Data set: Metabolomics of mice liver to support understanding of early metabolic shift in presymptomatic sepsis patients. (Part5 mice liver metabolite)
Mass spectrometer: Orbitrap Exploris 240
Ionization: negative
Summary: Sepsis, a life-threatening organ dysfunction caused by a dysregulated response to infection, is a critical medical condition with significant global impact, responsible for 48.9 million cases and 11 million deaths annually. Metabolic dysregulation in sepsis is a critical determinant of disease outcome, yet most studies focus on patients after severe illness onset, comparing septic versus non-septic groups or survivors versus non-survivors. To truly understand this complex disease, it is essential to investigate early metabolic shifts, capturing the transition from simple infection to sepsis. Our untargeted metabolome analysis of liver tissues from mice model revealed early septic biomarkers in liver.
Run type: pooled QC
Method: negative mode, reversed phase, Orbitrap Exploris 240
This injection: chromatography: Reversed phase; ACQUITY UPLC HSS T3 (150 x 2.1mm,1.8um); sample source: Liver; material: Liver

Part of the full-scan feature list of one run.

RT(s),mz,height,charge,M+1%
55,102.949,3.4e5,-,-
57,68.996,3.8e5,-,-
57,125.873,1.1e6,-,-
61,174.956,3.9e6,1,3
61,158.979,3.5e6,1,11
61,235.926,3.0e6,1,5
61,145.931,2.7e6,1,2
61,272.959,1.7e6,1,25
61,130.984,1.6e6,1,11
61,207.931,1.2e6,-,-
61,146.961,8.0e5,-,-
61,288.936,6.6e5,1,17
61,114.989,4.6e5,1,13
61,304.908,4.4e5,1,19
61,304.871,3.5e5,1,18
61,163.941,3.2e5,-,-
61,302.874,3.2e5,1,14
65,178.880,5.5e5,-,-
65,145.098,3.3e5,-,-
65,112.986,1.0e7,1,2
65,96.970,9.7e6,-,-
65,128.960,4.3e6,-,-
65,164.957,1.9e6,-,-
65,264.934,1.5e6,-,-
65,180.931,1.1e6,-,-
65,180.973,8.3e5,-,-
65,130.958,3.0e5,-,-
66,155.874,1.3e6,-,-
66,259.022,7.8e5,1,9
66,102.957,6.4e5,-,-
67,197.808,6.7e7,1,2
67,195.811,5.6e7,1,2
67,160.842,9.6e6,1,2
67,201.802,6.5e6,-,-
67,164.836,3.3e6,1,3
67,193.816,3.2e6,-,-
67,207.837,1.4e6,-,-
67,202.079,1.3e6,1,12
67,104.035,1.3e6,-,-
67,205.840,1.3e6,-,-
67,163.847,6.1e5,-,-
67,158.847,6.0e5,-,-
67,161.850,4.7e5,-,-
67,209.834,4.5e5,-,-
67,125.873,3.8e5,-,-
67,171.006,3.5e5,-,-
68,124.007,1.9e7,1,2
68,132.030,2.1e6,-,-
68,132.868,1.8e6,-,-
68,134.865,1.5e6,-,-
68,249.022,1.1e6,-,-
68,136.863,5.1e5,-,-
68,271.004,3.9e5,-,-
68,255.822,3.7e5,-,-
69,110.985,2.9e6,-,-
69,78.959,2.6e6,-,-
69,154.062,1.5e6,1,7
69,300.049,3.2e5,-,-
69,129.019,3.2e5,-,-
69,231.932,1.8e7,-,-
69,187.942,1.5e7,-,-
69,232.931,2.0e6,1,18
69,188.942,1.5e6,1,13
69,191.020,1.0e6,1,8
69,229.937,9.3e5,1,6
69,193.035,8.9e5,1,9
69,157.931,8.4e5,-,-
69,168.043,7.9e5,-,-
69,228.064,7.1e5,-,-
69,143.952,7.0e5,-,-
69,185.947,6.9e5,-,-
69,175.942,5.5e5,-,-
69,147.030,4.5e5,-,-
69,233.930,4.4e5,-,-
69,189.940,4.2e5,-,-
69,141.936,4.1e5,-,-
69,186.934,3.7e5,-,-
70,68.996,7.4e5,-,-
70,229.012,5.2e5,-,-
70,214.049,4.9e5,-,-
71,324.094,1.3e6,1,11
71,195.051,2.5e7,1,8
71,145.062,4.2e6,1,5
71,177.041,5.0e5,-,-
71,127.051,3.5e5,-,-
72,118.051,1.6e6,1,5
72,68.996,7.1e5,-,-
72,74.025,2.8e5,-,-
73,124.991,9.9e5,-,-
73,175.072,9.5e5,-,-
73,124.007,8.8e5,-,-
73,173.104,5.0e5,-,-
73,298.115,3.5e5,-,-
73,202.084,2.9e5,-,-
73,165.041,9.6e6,1,7
73,245.043,2.9e6,1,7
73,71.014,1.7e6,1,4
73,383.100,1.3e6,-,-
73,113.024,1.2e6,1,7
73,151.077,9.4e5,-,-
73,219.062,8.8e5,1,8
73,302.101,7.0e5,-,-
73,382.104,3.7e5,-,-
73,189.052,3.6e5,-,-
73,147.030,3.4e5,-,-
73,102.949,3.2e5,-,-
73,242.080,3.2e5,-,-
74,146.046,1.3e7,1,7
74,179.056,1.1e7,1,8
74,367.105,7.8e6,1,15
74,89.025,5.0e6,1,3
74,225.062,2.1e6,1,10
74,366.109,2.1e6,-,-
74,353.090,2.0e6,1,15
74,119.035,1.9e6,1,5
74,101.025,1.4e6,1,4
74,161.046,1.2e6,1,7
74,547.170,1.1e6,1,23
74,128.035,1.0e6,-,-
74,143.035,6.2e5,-,-
74,319.984,5.4e5,1,13
74,352.093,5.4e5,-,-
74,102.056,5.0e5,-,-
74,291.049,4.3e5,-,-
74,131.035,3.6e5,-,-
74,149.046,3.3e5,-,-
74,152.996,3.0e5,-,-
74,215.033,1.8e7,1,8
74,126.905,1.8e6,-,-
74,224.804,9.9e5,-,-
74,232.094,8.5e5,1,10
74,94.981,8.2e5,-,-
74,205.083,7.7e5,1,4
74,226.801,6.2e5,-,-
75,132.868,8.7e5,-,-
76,112.986,4.4e6,1,2
76,293.049,1.0e6,1,11
76,68.996,1.0e6,-,-
76,203.067,4.9e5,1,8
76,209.067,3.2e5,1,9
77,155.874,8.8e5,-,-
77,157.872,6.9e5,-,-
77,323.060,3.2e5,1,12
78,267.944,6.0e5,1,7
78,303.921,1.1e6,1,9
79,273.911,1.1e6,-,-
79,160.842,7.9e5,1,3
79,275.908,6.6e5,-,-
79,237.934,3.6e5,1,4
80,185.022,5.8e6,1,5
80,256.060,2.9e6,1,11
80,334.076,1.5e6,1,12
80,406.112,9.7e5,-,-
80,309.887,9.0e5,1,11
80,283.079,4.5e5,1,11
80,308.971,2.9e5,1,12
82,157.037,1.1e6,1,6
83,215.905,5.1e5,-,-
83,217.902,3.6e5,-,-
83,179.928,3.2e5,-,-
83,215.160,3.6e5,-,-
84,206.103,4.0e5,-,-
84,189.088,3.8e5,1,9
86,215.869,6.3e5,1,2
86,125.873,5.9e5,-,-
86,127.870,3.5e5,-,-
86,227.895,3.1e5,-,-
87,465.974,3.8e5,1,16
87,377.086,8.5e5,1,14
87,455.102,7.8e5,1,17
87,341.109,7.4e5,1,13
87,387.114,7.0e5,1,15
87,404.105,5.0e5,1,15
88,160.062,1.1e6,1,6
88,334.076,1.1e6,1,15
88,256.059,9.5e5,1,9
88,159.077,2.8e5,-,-
90,273.910,5.7e5,-,-
90,275.907,3.7e5,-,-
90,237.934,3.5e5,-,-
91,344.947,4.4e5,1,10
92,215.868,7.9e5,-,-
92,125.873,6.7e5,-,-
92,217.866,4.9e5,-,-
92,127.870,4.4e5,-,-
92,207.837,2.9e5,-,-
93,425.081,2.8e6,1,19
93,231.932,2.4e6,-,-
93,187.942,1.9e6,-,-
93,217.083,1.4e6,-,-
93,247.094,8.7e5,-,-
93,88.040,6.9e5,-,-
93,243.028,6.8e5,-,-
93,198.936,4.9e5,-,-
93,274.105,3.9e5,-,-
93,160.062,3.7e5,-,-
93,189.088,3.4e5,-,-
94,305.013,2.2e6,1,8
94,226.996,1.5e6,1,6
94,173.009,4.8e5,1,6
94,89.024,4.1e5,-,-
94,99.009,2.8e5,-,-
96,133.014,4.2e6,1,5
96,115.004,5.3e5,-,-
96,166.018,4.0e5,1,5
96,221.902,2.9e5,-,-
97,275.089,4.3e5,1,11
101,137.899,4.2e5,-,-
102,207.837,5.3e5,1,2
102,205.840,5.2e5,-,-
103,215.868,1.6e6,1,2
104,135.902,1.6e6,-,-
104,125.873,1.4e6,1,2
104,137.899,4.9e5,-,-
104,197.902,4.6e5,-,-
105,207.931,6.2e5,1,3
105,102.949,3.1e5,-,-
106,235.926,1.9e6,-,-
106,225.897,1.9e6,1,3
110,145.931,2.2e6,1,2
110,332.068,1.9e6,1,13
110,260.994,1.3e6,-,-
110,217.004,5.0e5,-,-
110,288.078,4.1e5,-,-
110,400.055,3.1e5,-,-
110,419.933,3.1e5,1,23
110,250.965,3.0e5,-,-
110,328.982,3.0e5,1,13
110,262.003,3.1e5,1,8
115,203.104,4.3e5,1,8
116,178.978,8.6e5,-,-
116,206.973,8.1e5,-,-
116,160.842,3.7e5,1,3
118,317.937,3.5e6,1,10
118,327.965,2.1e6,1,12
118,337.994,1.5e6,1,12
118,68.996,1.1e6,-,-
118,132.868,5.4e5,-,-
118,134.865,4.3e5,-,-
118,353.913,3.9e5,1,12
118,155.874,3.7e5,-,-
118,340.943,3.6e5,1,11
118,321.930,3.2e5,1,10
122,215.869,1.7e6,1,1
122,225.897,1.6e6,1,3
122,125.873,1.5e6,1,2
122,135.902,1.3e6,1,1
122,205.840,5.6e5,1,3
122,197.902,4.3e5,-,-
124,89.024,1.1e6,-,-
125,243.968,5.1e6,-,-
125,173.963,8.6e5,-,-
125,171.947,6.7e5,-,-
125,244.968,6.1e5,-,-
125,155.952,4.3e5,-,-
125,227.937,3.1e5,-,-
126,89.024,1.7e7,1,4
126,231.968,2.4e6,1,4
126,187.042,1.5e6,1,8
126,186.046,3.8e5,1,3
127,231.099,4.7e5,1,12
131,132.868,4.4e5,-,-
131,134.865,3.8e5,-,-
133,217.119,3.6e5,1,10
140,292.966,5.7e5,-,-
140,68.996,5.0e5,-,-
141,178.978,8.2e5,-,-
141,155.874,2.8e5,-,-
146,102.949,3.3e5,-,-
149,306.077,4.7e5,1,13
150,68.996,5.4e5,-,-
151,111.020,4.8e5,1,4
151,217.866,1.4e6,1,2
151,127.870,1.1e6,1,3
151,205.840,6.5e5,-,-
151,207.837,6.5e5,1,2
151,100.934,4.6e5,-,-
151,129.936,3.6e5,1,6
152,125.873,1.8e6,-,-
152,68.996,4.1e5,-,-
158,218.939,2.8e5,1,7
158,128.035,1.2e6,1,7
158,262.929,1.1e6,1,8
158,252.900,1.0e6,1,3
158,272.958,5.1e5,1,9
158,68.996,4.3e5,-,-
158,288.877,3.8e5,1,8
158,228.968,2.9e5,1,6
161,68.996,4.4e5,-,-
167,89.024,4.3e5,-,-
169,102.949,2.9e5,-,-
171,68.996,4.1e5,-,-
172,287.926,7.9e5,1,8
172,297.955,5.2e5,1,8
172,307.984,3.5e5,1,12
175,68.996,3.5e5,-,-
181,89.024,3.8e5,-,-
182,100.934,4.7e5,-,-
182,129.936,3.4e5,-,-
182,116.929,3.1e5,-,-
183,245.114,3.6e5,1,11
185,187.109,3.6e5,1,10
186,102.949,3.0e5,-,-
187,68.996,4.2e5,-,-
194,215.868,2.1e6,-,-
194,127.870,1.0e6,-,-
195,100.934,4.6e5,-,-
195,129.936,3.5e5,-,-
201,102.949,3.3e5,1,3
207,135.902,1.9e6,-,-
207,137.899,6.2e5,-,-
214,68.996,4.0e5,-,-
229,68.996,4.7e5,-,-
230,275.010,4.3e5,-,-
231,102.949,3.3e5,-,-
231,68.996,4.7e5,-,-
233,197.902,6.5e5,-,-
234,125.873,1.4e6,-,-
241,145.931,2.2e6,-,-
242,285.073,1.1e6,-,-
242,68.996,6.1e5,-,-
242,380.224,4.1e5,1,16
248,225.897,2.8e6,1,3
248,135.902,2.3e6,-,-
248,125.873,1.5e6,-,-
248,137.899,6.8e5,1,3
248,100.934,3.6e5,-,-
248,129.936,3.1e5,-,-
249,235.926,2.8e6,1,4
249,207.931,8.8e5,-,-
251,89.024,3.7e5,-,-
251,360.099,3.0e6,1,15
251,145.931,2.9e6,1,2
251,275.010,2.2e6,-,-
251,406.104,1.4e6,1,19
251,231.020,7.3e5,1,5
251,316.109,5.8e5,1,12
251,276.018,5.4e5,1,9
251,474.092,4.9e5,1,18
251,491.194,3.9e5,1,24
251,264.981,3.7e5,-,-
251,428.086,3.1e5,1,19
251,265.989,3.0e5,-,-
251,321.015,2.8e5,1,8
252,102.949,3.6e5,-,-
253,68.996,8.4e5,-,-
253,342.997,3.3e5,-,-
254,132.868,4.0e5,-,-
256,217.119,4.7e5,1,10
257,135.031,2.2e6,1,6
262,215.869,1.3e6,1,2
262,125.873,1.1e6,-,-
262,207.837,3.7e5,-,-
262,205.840,3.7e5,-,-
264,217.119,1.4e6,1,10
265,68.996,1.1e6,-,-
265,324.989,4.0e5,-,-
265,180.067,3.9e5,1,11
266,286.189,6.6e5,1,12
267,132.868,3.5e5,-,-
267,160.842,3.3e5,-,-
267,162.839,3.2e5,-,-
267,134.865,3.0e5,-,-
268,215.869,1.1e6,-,-
268,125.873,9.4e5,-,-
268,217.866,6.8e5,-,-
268,127.870,5.4e5,-,-
268,205.840,3.0e5,-,-
268,207.837,2.8e5,-,-
270,611.145,7.3e6,1,30
270,231.932,2.0e6,-,-
270,187.942,1.6e6,-,-
270,665.064,7.3e5,1,39
270,191.020,4.9e5,-,-
270,89.024,4.4e5,-,-
271,277.086,5.3e5,-,-
271,102.949,3.5e5,-,-
273,245.114,9.3e5,1,12
274,151.026,6.1e6,1,8
274,225.897,9.4e5,-,-
274,135.902,7.9e5,1,2
274,265.019,3.8e5,1,9
274,296.956,3.4e5,-,-
275,215.869,4.6e5,-,-
275,125.873,4.2e5,-,-
275,227.894,3.2e5,-,-
275,217.866,3.0e5,-,-
275,258.146,3.8e5,-,-
277,243.062,1.4e7,1,10
277,357.055,9.8e6,1,12
277,279.039,7.3e6,1,8
277,112.986,5.8e6,1,2
277,289.068,2.2e6,1,13
277,306.058,1.9e6,1,8
277,367.927,1.6e6,1,13
277,387.985,1.5e6,1,13
277,377.956,1.2e6,1,11
277,231.135,6.2e5,1,13
277,342.987,5.5e5,-,-
277,200.056,4.9e5,-,-
